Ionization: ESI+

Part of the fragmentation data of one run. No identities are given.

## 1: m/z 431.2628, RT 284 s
over 30%:
431.2625
5 to 30%:
333.1676; 333.2142; 340.9552; 346.9833; 371.1780; 391.8807; 401.0327; 413.2764; 428.4954

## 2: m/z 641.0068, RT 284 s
over 30%:
82.9476; 204.9713; 206.9597; 560.9913; 602.0331; 641.0033
5 to 30%:
156.0356; 230.1180; 567.0426; 596.9496

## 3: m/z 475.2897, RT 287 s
over 30%:
475.2863
5 to 30%:
232.8569; 265.8882; 415.0445; 415.2065; 435.0389; 436.1590; 440.4109; 473.2771; 473.3424

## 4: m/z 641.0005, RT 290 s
over 30%:
162.1069; 266.9496; 446.0437; 453.2046; 474.0425; 486.4526; 582.0151; 602.0234; 607.3480; 641.0040

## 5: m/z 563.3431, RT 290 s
over 30%:
563.3403
5 to 30%:
197.1356; 351.0757; 410.1849; 444.8276; 447.2542; 526.2874; 541.0704; 560.2971; 561.3408

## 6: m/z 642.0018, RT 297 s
over 30%:
163.0761; 177.1158; 261.1741; 283.1433; 316.1365; 541.1926; 542.9120; 611.6992; 622.0350; 623.0071

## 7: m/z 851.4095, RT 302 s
over 30%:
437.1944; 438.1956
5 to 30%:
280.8875; 288.9062; 334.0218; 338.9752; 429.3116; 451.0125; 454.1698; 765.7834

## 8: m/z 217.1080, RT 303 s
over 30%:
217.1050
5 to 30%:
110.9736; 112.9925; 150.9280; 151.9342; 170.0347; 172.0599; 182.9965; 193.0019; 207.0517

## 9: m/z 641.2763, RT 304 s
over 30%:
163.0336; 227.1326; 227.9279; 291.0670; 525.9850; 583.0222; 591.0552; 601.9556; 604.8665; 622.0171

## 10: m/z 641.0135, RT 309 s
over 30%:
185.0183; 371.1737; 381.3866; 399.9749; 414.2812; 417.2572; 527.9366; 558.0482; 567.9417; 603.0314

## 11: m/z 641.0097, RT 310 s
over 30%:
251.0896; 254.9297; 300.1265; 313.9694; 392.1521; 509.5356; 522.0237; 524.6224; 602.0338; 637.3480

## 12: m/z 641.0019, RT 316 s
over 30%:
167.0632; 173.1415; 246.9543; 267.0385; 271.9358; 415.9778; 501.6925; 602.0173; 639.3763; 641.0100

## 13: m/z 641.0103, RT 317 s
over 30%:
203.0532; 208.9220; 257.0451; 281.1830; 298.9212; 360.0703; 497.2964; 594.1299; 605.4922; 619.1559

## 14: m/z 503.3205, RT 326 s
over 30%:
503.3250
5 to 30%:
98.9721; 154.0259; 192.9435; 228.0424; 354.6748; 415.0153; 465.6676; 483.0612; 501.3360

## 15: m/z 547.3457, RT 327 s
over 30%:
547.3434
5 to 30%:
158.9976; 181.0309; 187.0511; 286.0233; 445.0355; 505.0815; 544.3159; 545.2632; 545.3479

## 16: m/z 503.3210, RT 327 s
over 30%:
503.3215
5 to 30%:
218.0748; 309.1930; 329.1544; 337.0501; 345.0750; 395.0330; 437.7144; 439.3711; 487.1445

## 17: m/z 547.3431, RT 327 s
over 30%:
547.3472
5 to 30%:
175.0579; 259.0854; 266.9534; 374.2290; 413.5072; 429.1772; 496.0144; 517.9971; 545.3284

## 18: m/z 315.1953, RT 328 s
over 30%:
315.1978
5 to 30%:
141.1336; 154.9255; 187.1125; 188.1160; 213.1253; 261.9095; 269.1918; 273.1422; 295.6750

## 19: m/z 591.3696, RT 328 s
over 30%:
591.3705
5 to 30%:
215.0452; 226.1846; 254.0933; 305.0356; 351.2416; 392.2084; 416.9799; 539.4090; 572.8184

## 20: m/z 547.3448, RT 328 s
over 30%:
547.3468
5 to 30%:
277.0043; 277.1963; 312.1623; 440.4019; 482.9908; 493.1765; 545.1748; 545.3267; 545.3592

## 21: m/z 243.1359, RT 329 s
over 30%:
116.9959; 138.0959; 157.0151; 181.0256; 195.1411; 225.0960; 234.0933; 240.1812

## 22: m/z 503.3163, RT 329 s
over 30%:
503.3195
5 to 30%:
189.0745; 193.0408; 222.0697; 403.2699; 439.0362; 452.1289; 453.1036; 476.9679; 483.5128

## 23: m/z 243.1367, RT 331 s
over 30%:
243.1360
5 to 30%:
125.0248; 127.1104; 137.0974; 203.0216; 212.2518; 221.1199
up to 5%:
216.0430

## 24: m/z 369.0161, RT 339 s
over 30%:
151.0339; 214.9940; 272.9270; 273.0910; 328.9995; 342.2463; 349.0139; 351.2488; 360.0176; 367.2718

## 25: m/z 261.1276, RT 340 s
over 30%:
116.9988; 124.0500; 127.0408; 134.9286; 178.9741; 179.0973; 185.0552; 195.0253; 227.9569; 257.0482

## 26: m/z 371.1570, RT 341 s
over 30%:
185.9433; 245.9375; 247.9336; 310.1650; 317.9956; 338.9937; 348.7194; 349.0016; 356.3956; 358.0045

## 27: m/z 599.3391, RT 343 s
over 30%:
599.3411
5 to 30%:
147.1145; 223.0675; 321.2201; 339.1224; 485.3083; 486.3166; 503.8965; 514.7112; 556.3756

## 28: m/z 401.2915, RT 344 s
over 30%:
401.2880
5 to 30%:
199.0253; 231.1531; 248.9160; 358.7051; 364.3357; 368.0015; 370.0319; 376.9980; 399.3077

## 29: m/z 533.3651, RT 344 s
over 30%:
533.3688
5 to 30%:
256.8778; 297.1716; 317.1898; 347.1877; 371.1934; 403.1527; 412.9827; 420.2609; 487.2056

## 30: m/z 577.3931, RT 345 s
over 30%:
577.3936
5 to 30%:
220.1353; 259.0872; 277.0944; 278.0953; 283.2679; 309.9482; 323.2418; 373.0467; 495.3427
